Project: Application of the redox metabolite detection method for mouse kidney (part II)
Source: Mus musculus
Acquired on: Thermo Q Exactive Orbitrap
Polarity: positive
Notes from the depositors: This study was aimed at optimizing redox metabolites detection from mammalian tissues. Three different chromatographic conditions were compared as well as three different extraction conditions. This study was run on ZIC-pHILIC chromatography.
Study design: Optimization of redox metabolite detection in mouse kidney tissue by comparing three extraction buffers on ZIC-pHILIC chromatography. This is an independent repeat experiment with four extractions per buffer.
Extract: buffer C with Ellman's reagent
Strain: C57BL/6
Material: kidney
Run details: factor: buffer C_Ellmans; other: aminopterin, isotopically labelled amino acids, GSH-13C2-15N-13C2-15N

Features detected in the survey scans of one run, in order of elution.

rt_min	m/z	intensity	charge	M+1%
20.10	412.848	7.9e4	-	-
20.10	512.805	7.3e4	-	-
20.10	496.831	7.1e4	-	-
20.13	78.956	5.7e5	-	-
20.13	388.804	3.1e5	-	-
20.13	428.796	2.2e5	-	-
20.13	510.743	1.6e5	-	-
20.13	328.866	1.4e5	-	-
20.13	574.806	1.0e5	-	-
20.13	450.805	9.7e4	-	-
20.13	472.787	7.9e4	-	-
20.13	550.734	7.8e4	-	-
20.13	308.856	7.6e4	-	-
20.13	616.707	6.5e4	-	-
20.13	556.768	6.2e4	-	-
20.15	200.894	8.3e5	-	-
20.15	322.832	4.5e5	-	-
20.15	366.822	2.0e5	-	-
20.15	202.892	1.3e5	-	-
20.15	488.761	8.7e4	-	-
20.15	428.822	8.0e4	-	-
20.15	612.760	8.0e4	-	-
20.15	156.945	7.7e4	-	-
20.15	390.802	7.6e4	-	-
20.15	650.716	6.9e4	-	-
20.15	550.760	6.7e4	-	-
20.15	734.699	6.5e4	-	-
20.18	404.778	2.2e5	-	-
20.18	444.771	1.6e5	-	-
20.18	526.716	1.3e5	-	-
20.18	466.778	1.2e5	-	-
20.18	324.830	8.9e4	-	-
20.18	528.779	7.6e4	-	-
20.18	178.903	6.5e4	-	-
20.20	284.837	2.1e5	-	-
20.20	344.840	1.4e5	-	-
20.20	542.691	1.3e5	-	-
20.20	460.745	1.1e5	-	-
20.20	590.779	1.1e5	-	-
20.20	504.735	9.9e4	-	-
20.20	566.734	7.9e4	-	-
20.20	384.794	7.6e4	-	-
20.20	766.646	7.4e4	-	-
20.20	728.690	6.9e4	-	-
20.23	338.806	3.8e5	-	-
20.23	382.796	2.6e5	-	-
20.23	420.752	2.1e5	-	-
20.23	482.752	1.2e5	-	-
20.23	544.753	1.2e5	-	-
20.23	606.753	1.2e5	-	-
20.23	444.796	1.1e5	-	-
20.23	340.804	1.0e5	-	-
20.23	628.735	8.3e4	-	-
20.23	666.691	7.6e4	-	-
20.25	520.710	1.1e5	-	-
20.25	558.664	1.0e5	-	-
20.25	238.891	9.6e4	-	-
20.25	582.708	9.1e4	-	-
20.25	476.719	8.5e4	-	-
20.25	422.749	8.1e4	-	-
20.25	84.911	7.1e4	-	-
20.28	644.709	1.3e5	-	-
20.28	744.665	7.6e4	-	-
20.28	720.620	6.5e4	-	-
20.28	316.815	6.3e4	-	-
20.30	782.621	7.5e4	-	-
20.33	598.682	1.2e5	-	-
20.33	176.867	6.2e4	-	-
20.33	784.619	6.1e4	-	-
20.38	624.725	9.3e4	-	-
20.38	538.681	6.6e4	-	-
20.40	660.683	1.9e5	1	28
20.40	560.727	1.8e5	-	-
20.40	536.683	1.2e5	-	-
20.40	698.639	1.1e5	1	49
20.40	762.638	8.9e4	-	-
20.40	636.639	8.2e4	-	-
20.43	436.726	2.1e5	-	-
20.43	498.726	1.8e5	-	-
20.43	760.638	1.4e5	-	-
20.43	798.595	1.1e5	-	-
20.43	438.724	8.4e4	-	-
20.43	736.595	7.8e4	-	-
20.43	492.692	7.8e4	-	-
20.43	729.638	6.2e4	-	-
20.43	836.550	6.2e4	-	-
20.43	587.691	6.1e4	-	-
20.45	177.879	1.2e5	-	-
20.45	780.614	6.6e4	-	-
20.48	662.681	9.1e4	-	-
20.50	738.625	6.1e4	1	64
20.53	576.701	2.8e5	-	-
20.53	800.594	7.8e4	-	-
20.53	176.869	7.6e4	-	-
20.53	816.568	7.4e4	-	-
20.53	707.624	6.8e4	1	62
20.53	646.655	6.5e4	-	-
20.53	508.666	6.1e4	-	-
20.55	378.786	2.4e5	-	-
20.55	676.657	2.4e5	-	-
